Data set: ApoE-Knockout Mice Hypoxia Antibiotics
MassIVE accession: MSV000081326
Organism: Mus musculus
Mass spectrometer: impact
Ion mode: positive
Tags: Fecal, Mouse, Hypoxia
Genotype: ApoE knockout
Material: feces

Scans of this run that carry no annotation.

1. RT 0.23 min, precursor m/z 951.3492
m/z	84.0503	102.0588	109.0281	126.0559	135.0670	138.0543	144.0638	150.0384	163.0623	167.0340	168.0652	179.0400	186.0791	187.0809	204.0863	205.0880	222.0983	226.1232	241.0354	256.0787	274.0894	292.1026	314.0830	366.1426	389.1308	407.1640	408.1706	429.1539	454.1514	528.1891	657.2380	690.2540	801.9055	852.2791	886.3262	899.3273
Abundance	8.9	12.1	8.9	26.5	9.8	68.2	16.0	9.6	17.2	14.4	40.0	8.9	18.1	11.2	100.0	16.7	11.4	8.5	12.4	11.7	20.6	10.3	15.8	20.8	8.7	11.9	11.9	11.4	8.7	13.0	9.2	16.5	9.2	11.9	8.7	8.9

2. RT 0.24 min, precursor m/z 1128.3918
m/z	66.0866	96.0483	127.0398	127.0613	138.0559	143.1123	156.0839	167.0321	168.0669	169.0646	176.1164	186.0773	198.0356	204.0872	230.1151	262.1504	274.0916	292.1048	314.0842	366.1359	367.1262	377.1452	388.1180	408.1947	471.2199	492.1229	495.1911	527.1558	528.1866	586.1605	753.2436	756.7695	975.4000	1001.8661	1066.6559	1096.3409
Abundance	8.7	9.8	8.7	8.4	44.0	9.4	10.3	8.7	32.1	12.2	9.4	19.4	8.7	100.0	9.6	9.1	26.2	12.4	13.8	39.4	14.5	8.7	8.7	9.4	15.5	8.7	9.4	14.3	22.9	8.7	10.1	8.9	10.3	8.9	8.7	8.9

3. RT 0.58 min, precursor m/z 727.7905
m/z	121.0257	126.0545	138.0540	144.0659	150.0540	167.0341	168.0665	179.0340	182.0445	184.0612	186.0766	196.0603	197.0445	198.0578	204.0860	214.0738	215.0552	217.1177	218.1200	232.0809	256.0815	272.1227	274.0905	275.0970	292.1030	293.0981	300.1521	318.1598	366.1386	470.2243	475.2094	488.2291	506.2434	507.2590	657.2429	709.3137
Abundance	12.8	14.0	19.1	8.0	7.4	25.2	8.5	18.5	9.3	15.8	16.1	11.4	27.7	10.5	42.3	8.0	16.9	85.5	13.1	11.8	16.6	8.0	100.0	16.3	39.0	8.5	9.9	9.9	8.8	10.9	9.5	12.5	41.3	8.2	9.1	10.4

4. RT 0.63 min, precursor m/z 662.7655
m/z	121.0286	126.0547	138.0543	144.0649	150.0557	151.0409	161.0929	166.0492	167.0334	168.0649	172.0604	179.0347	184.0597	186.0759	189.0866	189.1232	190.1270	196.0610	197.0456	204.0858	214.0719	215.0540	226.0649	232.0806	238.0700	256.0810	270.1441	274.0911	275.0953	288.1512	292.1002	293.1071	359.1880	366.1378	377.2015	495.1755
Abundance	22.7	20.4	18.2	15.1	7.5	12.5	7.7	7.9	36.8	10.6	11.8	22.7	6.7	27.0	11.0	34.3	7.1	14.6	43.5	52.8	23.6	16.7	7.0	18.0	9.5	17.3	18.8	100.0	11.9	8.6	37.5	6.4	7.3	17.3	30.2	7.6

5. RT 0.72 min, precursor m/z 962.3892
m/z	126.0541	138.0538	144.0624	154.0504	161.0901	167.0330	168.0674	179.0331	184.0615	186.0766	189.0879	190.0853	197.0464	204.0860	205.0819	219.1330	230.1061	256.0546	256.0767	274.0924	275.0945	288.1570	292.1010	306.1656	307.1664	352.1190	366.1392	367.1400	454.1552	495.1837	496.1865	509.2442	657.2341	671.2975	800.3392	962.3860
Abundance	27.2	27.3	9.3	8.4	6.2	14.5	19.8	9.3	8.1	61.6	25.8	6.2	6.8	100.0	13.1	6.7	6.3	8.3	9.1	91.7	17.2	7.7	47.5	38.2	11.7	7.2	69.0	6.4	7.6	39.4	19.0	8.1	41.6	8.4	6.0	8.7

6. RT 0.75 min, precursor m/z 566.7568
m/z	110.0617	121.0299	126.0541	138.0544	144.0630	150.0542	151.0394	152.0698	154.0483	158.0838	166.0491	167.0313	169.0449	173.1286	175.1177	179.0352	186.0736	196.0594	197.0437	201.1254	204.0842	205.0923	214.0701	232.0790	238.0638	256.0836	259.1389	274.0916	275.0995	276.1633	292.0993	302.1693	446.2807	459.2234	476.2782	477.2768
Abundance	8.9	16.9	30.0	17.6	22.7	8.6	7.1	6.8	7.7	13.4	18.1	16.8	6.5	17.7	11.3	12.4	26.4	14.2	39.4	11.0	21.0	8.7	14.2	13.4	9.4	8.1	29.2	41.3	7.7	8.4	12.9	9.8	7.9	7.9	100.0	33.5

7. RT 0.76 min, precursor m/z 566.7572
m/z	108.0476	116.0698	121.0303	126.0562	127.0405	138.0546	144.0723	158.0880	166.0494	167.0349	168.0365	171.1101	172.0611	173.1297	175.1179	178.0489	179.0347	184.0647	186.0744	187.0809	196.0613	197.0464	201.1204	204.0877	214.0434	215.0546	225.1313	227.0685	232.0817	238.0694	256.0803	259.1402	274.0905	292.0995	476.2801	477.2836
Abundance	10.2	14.5	28.4	32.0	12.9	11.0	23.1	11.0	11.2	25.7	12.0	13.9	11.0	40.0	31.2	18.2	17.8	20.2	26.1	15.9	9.6	47.1	12.4	21.0	11.0	14.9	12.9	10.6	22.4	11.8	17.7	25.9	42.0	13.9	100.0	20.4

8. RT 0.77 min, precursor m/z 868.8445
m/z	126.0547	151.0390	167.0332	168.0670	179.0345	186.0748	196.0603	197.0429	198.0466	199.1073	204.0868	205.0851	214.0685	216.1341	217.1201	232.0759	238.0704	249.0760	256.0809	274.0912	275.0938	276.0970	292.1029	366.1387	387.1884	537.2363	555.2389	556.2425	573.2487	574.2533	603.2917	604.2989	657.2389	753.3566	789.3611	791.3809
Abundance	10.3	7.4	14.9	10.1	18.0	10.6	8.1	24.2	7.3	11.1	26.9	8.1	10.0	7.3	17.0	9.8	12.6	7.3	12.4	100.0	22.4	7.4	53.3	8.4	12.4	9.5	24.5	7.5	25.1	13.0	22.2	12.8	10.8	9.1	35.9	9.4

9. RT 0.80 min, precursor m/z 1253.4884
m/z	126.0539	127.0566	138.0547	168.0642	179.0420	186.0772	189.0866	197.0430	204.0869	205.0910	274.0922	275.0947	292.1014	293.1065	306.1669	352.1252	366.1398	454.1544	459.1547	477.1641	495.1168	495.1794	496.1836	497.1863	509.2453	510.2427	528.1889	657.2310	658.2326	671.2952	800.3374	801.3406	948.3256	949.3327	962.3923	1253.4854
Abundance	10.9	6.6	4.3	12.2	5.1	34.8	15.0	4.6	100.0	9.1	57.6	10.5	54.0	7.3	35.0	6.2	13.5	6.9	7.3	4.7	6.1	72.3	8.6	5.6	20.3	7.3	4.4	21.9	11.4	7.0	20.8	6.1	14.1	8.1	9.4	12.9

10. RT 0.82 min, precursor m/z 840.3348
m/z	121.0285	126.0536	138.0539	167.0340	168.0676	179.0332	184.0616	186.0738	197.0449	204.0863	214.0698	215.0536	217.1169	232.0822	238.0697	256.0799	274.0910	275.0943	292.1016	310.1372	366.1416	462.2001	480.2103	495.1799	498.2168	516.2283	517.2320	714.3320	732.3381	733.3436	734.3451
Abundance	8.0	5.8	7.3	21.4	4.1	4.3	5.1	13.0	16.6	11.9	10.2	7.2	14.2	11.7	5.1	20.5	100.0	13.5	31.2	5.9	4.7	5.2	12.2	5.8	15.6	14.4	4.8	5.5	32.2	9.1	4.1

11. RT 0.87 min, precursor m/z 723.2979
m/z	116.0722	121.0275	138.0556	144.0674	166.0482	167.0358	168.0711	171.1122	179.0361	186.0747	196.0550	197.0440	199.1068	204.0866	214.0748	215.0563	217.1178	232.0824	238.0688	256.0791	274.0917	275.0918	292.0991	351.1592	367.1597	369.1768	385.1621	387.1845	478.2388	537.2260	545.2565	555.2411	556.2383	573.2502	578.2443	603.2938
Abundance	10.1	13.1	11.3	12.7	10.3	26.1	13.5	13.4	16.4	28.8	17.0	31.1	16.5	28.8	17.9	10.8	33.3	9.3	12.7	17.7	100.0	30.3	54.5	14.8	12.2	10.7	9.8	15.4	11.1	14.8	14.1	32.8	12.2	27.3	10.8	15.1

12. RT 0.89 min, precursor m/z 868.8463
m/z	121.0271	126.0553	151.0398	166.0506	167.0342	179.0346	186.0752	196.0608	197.0439	199.1077	204.0866	214.0696	215.0570	217.1178	232.0811	256.0810	274.0918	275.0949	292.1013	318.1656	366.1399	369.1761	495.1846	537.2296	555.2394	556.2434	573.2508	574.2529	603.2964	604.3036	657.2316	753.3387	789.3615	790.3597
Abundance	5.6	5.8	5.1	4.2	18.7	10.2	9.9	9.1	14.7	6.3	13.8	8.0	7.0	14.3	5.6	9.3	100.0	14.2	31.6	4.3	4.8	6.3	4.3	5.7	17.7	9.9	24.4	5.5	13.2	4.5	4.7	4.3	24.6	8.8

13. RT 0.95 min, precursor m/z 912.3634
m/z	121.0285	126.0550	144.0686	151.0399	167.0354	186.0776	196.0606	197.0442	199.1055	204.0877	214.0710	215.0542	217.1169	232.0808	238.0682	256.0822	274.0911	275.0937	276.0961	292.1026	293.1060	366.1369	369.1722	387.1849	426.1815	472.1985	473.2219	603.2981	624.2552	642.2714	643.2715	660.2829	661.2866	876.3903	877.3922	878.3939
Abundance	9.1	9.7	6.6	5.0	24.0	7.0	5.4	14.0	8.6	21.9	7.9	12.5	11.6	6.0	5.3	7.4	100.0	18.1	7.6	45.2	6.1	5.7	6.3	5.2	5.3	9.6	5.9	13.8	11.5	9.0	5.7	29.5	9.9	35.0	18.8	5.1

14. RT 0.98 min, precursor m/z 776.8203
m/z	121.0273	126.0539	138.0556	166.0499	167.0334	168.0645	179.0325	182.0431	186.0753	196.0605	197.0455	201.1265	204.0862	214.0690	215.0581	226.0668	229.1156	256.0809	257.0876	270.1426	274.0914	275.0934	292.0995	366.1386	381.1686	399.1879	400.1836	417.1989	488.2746	498.2543	499.2588	516.2615	517.2697	605.3125	606.3193	657.2346
Abundance	12.0	11.4	11.1	10.4	34.4	6.3	12.7	6.5	14.0	21.6	17.7	11.2	40.7	11.1	13.4	6.5	17.1	16.0	6.9	8.1	100.0	20.4	36.8	11.0	7.7	20.7	8.7	11.5	9.8	20.7	8.0	42.9	13.0	36.4	10.5	8.0

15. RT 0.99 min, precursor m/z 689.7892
m/z	121.0284	126.0544	128.0364	138.0526	144.0661	150.0506	151.0356	152.0690	167.0333	179.0342	182.0427	186.0769	196.0590	197.0422	204.0883	214.0701	215.0539	217.1184	219.1311	232.0817	238.0652	256.0785	274.0908	275.0972	282.1129	292.1034	293.1009	318.1346	318.1622	366.1390	381.1767	417.1987	431.2480	435.2046	495.1826	638.2728
Abundance	14.8	17.9	6.8	9.2	9.6	5.2	6.8	5.7	14.5	10.6	8.1	23.9	10.2	17.6	41.7	16.2	12.0	36.8	10.0	11.6	10.8	7.9	100.0	7.3	7.1	16.6	6.0	5.6	5.9	8.7	5.4	7.5	8.9	11.6	6.6	6.9

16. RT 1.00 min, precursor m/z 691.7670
m/z	121.0286	126.0550	138.0550	144.0634	151.0401	166.0492	167.0342	168.0659	172.0600	173.1317	178.0502	179.0324	182.0421	186.0760	189.0882	196.0594	197.0433	201.1210	204.0865	214.0703	215.0540	217.1184	219.1333	232.0816	256.0835	274.0918	275.0922	292.1018	300.1164	366.1371	417.1942	435.2086	436.2065	495.1784	622.0298	657.2251
Abundance	14.2	14.1	10.5	11.1	10.0	6.8	37.2	8.2	7.0	7.3	10.2	12.8	9.2	12.6	6.8	11.7	34.7	16.0	35.1	17.4	9.4	30.6	26.2	18.1	14.8	100.0	17.9	24.7	16.3	14.6	14.8	21.7	8.9	8.7	7.2	7.4

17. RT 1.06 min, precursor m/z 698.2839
m/z	121.0281	136.0369	138.0565	144.0644	151.0359	154.0520	166.0515	167.0338	168.0639	179.0358	184.0514	186.0738	187.0851	187.1471	196.0591	197.0462	204.0898	205.0925	214.0703	215.0561	215.1357	216.0983	217.0478	217.0840	234.1049	238.0742	256.0741	274.0411	274.0919	275.0917	292.1026	329.1873	366.1420	448.2383	449.2512	622.0292
Abundance	15.4	8.0	27.8	11.4	12.7	9.7	15.6	20.3	9.9	11.4	12.7	19.2	15.8	11.8	16.0	32.9	47.1	14.6	15.4	12.7	9.5	12.2	8.0	21.5	9.1	9.9	9.9	12.2	100.0	12.7	28.1	8.0	21.9	22.4	12.0	13.7

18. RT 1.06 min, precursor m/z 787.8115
m/z	121.0288	126.0547	150.0561	151.0361	166.0480	167.0336	168.0650	172.0601	173.1329	179.0352	182.0474	184.0593	186.0724	189.1234	196.0621	197.0424	204.0865	214.0693	216.0635	232.0797	256.0842	270.1461	274.0924	275.0938	276.0979	292.1028	314.0809	399.1878	495.1832	498.2532	499.2589	516.2609	517.2601	605.2554	605.3115	606.3250
Abundance	11.2	10.2	15.3	11.1	7.9	22.0	10.9	14.0	8.6	10.9	8.6	8.8	17.6	8.6	12.3	12.0	28.3	12.6	8.0	9.1	10.2	12.9	100.0	17.9	14.2	39.3	17.7	13.1	9.7	8.0	8.3	14.6	11.2	12.9	25.9	12.2

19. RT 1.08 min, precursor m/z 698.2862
m/z	121.0266	122.0302	126.0542	136.0426	138.0537	151.0368	167.0332	168.0408	172.0639	178.0503	179.0347	182.0486	184.0606	186.0747	187.1426	196.0581	197.0452	199.0695	204.0873	214.0706	215.0555	215.1403	216.0953	217.0821	234.1083	238.0692	256.0792	274.0911	275.0981	292.1025	326.1211	329.1857	366.1366	448.2392	449.2534	495.1714
Abundance	14.1	14.8	24.4	14.3	14.3	21.5	63.0	19.7	17.8	16.4	32.3	11.5	16.2	30.9	42.6	17.6	47.5	13.1	51.5	19.9	26.2	45.4	33.0	25.0	39.4	19.7	17.3	100.0	35.1	41.0	12.2	16.4	12.4	47.3	13.1	12.6

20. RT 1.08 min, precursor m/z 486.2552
m/z	86.1019	102.0530	131.1175	132.1154	144.0619	158.0830	173.0824	181.0945	184.0310	185.0454	197.0446	199.1133	201.1216	203.0636	204.0864	208.0946	209.0952	216.0936	220.0566	223.1667	225.0952	225.1206	226.1210	242.0354	242.1497	244.1198	245.1124	246.1222	253.1262	256.0876	259.0855	277.0843	287.0601	294.0871	315.0046	341.0615
Abundance	11.1	8.9	22.9	9.7	8.6	9.4	10.0	14.3	8.6	10.8	8.6	7.3	10.5	8.6	8.6	7.0	9.7	7.0	8.6	9.7	8.1	10.0	12.1	7.8	14.0	8.1	100.0	8.4	8.4	9.7	9.2	8.1	8.1	14.0	8.6	8.9

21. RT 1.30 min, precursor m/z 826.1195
m/z	146.0555	186.0768	188.0699	189.0703	197.0433	205.0734	205.0987	622.0275	623.0329	624.0343
Abundance	4.9	8.4	47.7	5.9	5.0	4.1	16.1	100.0	10.1	5.4

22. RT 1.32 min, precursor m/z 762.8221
m/z	121.0266	138.0540	167.0329	168.0648	173.0954	178.0525	180.0412	184.0634	186.0770	189.1266	196.0620	197.0444	204.0840	208.0636	215.0524	232.0797	238.0757	256.0821	270.1500	274.0930	275.0962	290.1691	292.1028	322.9284	361.1671	371.1950	377.1996	442.2287	460.2375	461.2391	541.2872	559.3134	577.3135	578.3204	622.0254	657.2351
Abundance	14.7	18.9	31.8	10.9	12.8	10.7	9.5	10.1	18.5	10.7	15.8	25.0	23.6	12.6	10.5	11.6	14.7	17.3	19.4	100.0	21.7	14.3	17.7	10.1	19.4	14.5	14.9	13.3	15.6	10.3	9.7	19.8	41.7	18.5	11.8	10.9

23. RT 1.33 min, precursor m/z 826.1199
m/z	137.1788	167.0371	188.0357	188.0706	189.0723	204.0838	205.0976	274.0945	480.6863	540.0117	622.0276	623.0338	624.0402
Abundance	4.1	5.2	5.5	60.0	9.8	4.7	21.1	5.4	4.1	4.3	100.0	20.1	8.2

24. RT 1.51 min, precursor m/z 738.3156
m/z	121.0293	136.0407	138.0535	151.0360	167.0341	168.0359	169.0713	179.0319	184.0588	186.0780	189.0869	197.0451	201.1231	204.0892	211.1444	214.0691	217.1207	229.1217	232.0800	256.0797	274.0911	275.0921	292.0986	306.1651	312.1905	316.1526	399.1869	417.1964	498.2538	516.2775	528.2964	529.3004	534.2754	535.2755	657.2355	731.3785
Abundance	7.9	6.1	12.5	7.8	16.6	7.7	6.1	12.2	7.8	14.3	15.2	27.5	8.0	18.3	7.5	10.8	11.6	13.0	13.6	6.2	100.0	19.5	18.4	12.9	11.2	8.1	16.5	7.8	10.4	6.7	28.3	7.4	22.2	6.9	6.9	8.1

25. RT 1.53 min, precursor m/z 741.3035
m/z	121.0287	126.0537	138.0543	150.0536	151.0394	167.0336	168.0358	168.0667	179.0327	186.0752	189.0859	196.0620	197.0443	201.1228	204.0854	205.0904	214.0718	215.0561	229.1185	232.0817	238.0732	256.0817	274.0906	275.0970	288.1551	292.1013	306.1671	316.1508	366.1370	399.1836	417.1941	496.1856	498.2553	534.2753	535.2817	737.3488
Abundance	7.8	11.4	8.3	6.1	7.9	44.8	6.6	9.6	10.2	20.7	18.2	8.6	27.2	7.8	29.0	6.2	13.7	13.7	14.4	9.6	7.4	8.6	100.0	12.4	8.8	37.7	22.6	6.5	7.1	11.9	8.5	8.1	7.4	44.1	7.7	7.7

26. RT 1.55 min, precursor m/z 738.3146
m/z	121.0283	126.0533	138.0563	144.0653	150.0549	151.0385	166.0505	167.0352	172.0594	178.0508	179.0336	186.0765	189.0875	196.0596	197.0435	201.1232	204.0849	214.0712	215.0542	219.1331	229.1186	232.0809	256.0794	270.1430	274.0911	275.0963	292.1024	306.1631	316.1509	366.1365	399.1856	417.1944	498.2553	516.2673	534.2753	535.2768
Abundance	10.7	6.6	14.4	6.1	6.1	10.8	6.8	22.6	6.2	6.8	10.6	9.9	23.4	8.4	26.3	13.2	20.8	9.3	15.1	10.7	16.3	7.9	12.9	6.1	100.0	13.9	19.2	26.3	10.4	6.4	13.5	6.5	7.1	6.6	35.9	7.9

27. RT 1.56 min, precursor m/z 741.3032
m/z	121.0284	126.0556	138.0539	144.0679	151.0389	166.0500	167.0338	168.0663	172.0609	179.0342	186.0764	189.0876	196.0603	197.0445	201.1229	204.0870	214.0705	215.0532	219.1336	229.1181	232.0825	256.0800	270.1441	274.0918	275.0954	288.1537	292.1022	306.1649	316.1497	399.1865	417.1966	495.1828	498.2563	516.2662	534.2765	535.2761
Abundance	10.4	15.1	5.5	6.1	6.5	7.5	28.5	7.0	5.4	15.4	14.0	20.7	9.5	24.8	11.0	25.7	9.7	9.7	8.3	19.7	6.0	11.4	5.7	100.0	16.2	6.1	27.4	18.8	9.3	12.7	7.0	7.3	8.1	7.8	41.8	12.4

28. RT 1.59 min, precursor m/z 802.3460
m/z	86.0995	88.8672	96.0405	120.0470	121.0267	126.0541	138.0535	139.0557	144.0634	151.0343	167.0334	168.0659	179.0331	186.0765	197.0440	204.0873	210.0783	214.0732	215.0559	216.0626	230.1099	232.0813	256.0833	274.0926	275.0911	292.0983	316.1046	316.1828	318.1758	343.2015	429.2682	444.2503	538.3105	656.3618	657.3681	658.3751
Abundance	10.6	8.2	7.8	8.9	10.8	7.6	11.0	8.5	9.3	7.6	25.1	19.9	19.2	19.0	31.1	35.5	8.5	23.9	8.2	8.5	12.7	19.9	11.2	100.0	16.3	22.6	13.5	8.0	9.5	10.4	7.8	8.2	9.7	77.8	17.1	11.0

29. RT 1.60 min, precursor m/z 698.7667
m/z	121.0288	126.0539	151.0393	154.0524	166.0507	167.0321	168.0352	168.0669	175.1049	179.0325	182.0412	185.0893	186.0757	196.0606	197.0448	201.1249	204.0858	214.0706	215.0536	219.1353	228.1366	232.0822	247.1122	256.0813	274.0916	275.0945	292.1011	316.1367	329.1805	334.1421	366.1414	428.2545	429.2471	446.2577	449.2030	649.3225
Abundance	16.1	11.7	9.2	10.4	8.2	42.6	8.1	9.5	7.8	19.6	8.4	13.3	26.6	16.0	31.1	7.7	39.4	16.2	10.4	8.1	12.8	11.7	12.0	16.2	100.0	22.0	18.0	14.7	8.4	11.5	11.1	7.2	8.1	12.6	14.3	8.0

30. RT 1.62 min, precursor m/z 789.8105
m/z	121.0283	126.0547	138.0551	144.0640	167.0339	178.0492	179.0326	184.0581	185.0902	186.0770	196.0553	197.0439	199.1077	204.0866	214.0694	215.0523	227.1019	238.0701	256.0814	274.0912	275.0953	292.1039	293.1081	326.1736	344.1817	345.1855	346.1861	366.1395	413.1979	431.2117	432.2170	496.2044	613.2767	614.2896	631.2903	632.2937
Abundance	13.5	9.1	8.2	12.9	41.1	8.0	23.2	12.5	9.8	12.6	13.3	33.6	12.5	30.0	10.6	9.1	39.5	8.1	14.1	100.0	25.7	23.9	10.6	9.3	80.3	11.6	8.5	8.7	11.1	22.7	8.9	12.5	13.1	7.6	36.3	8.6
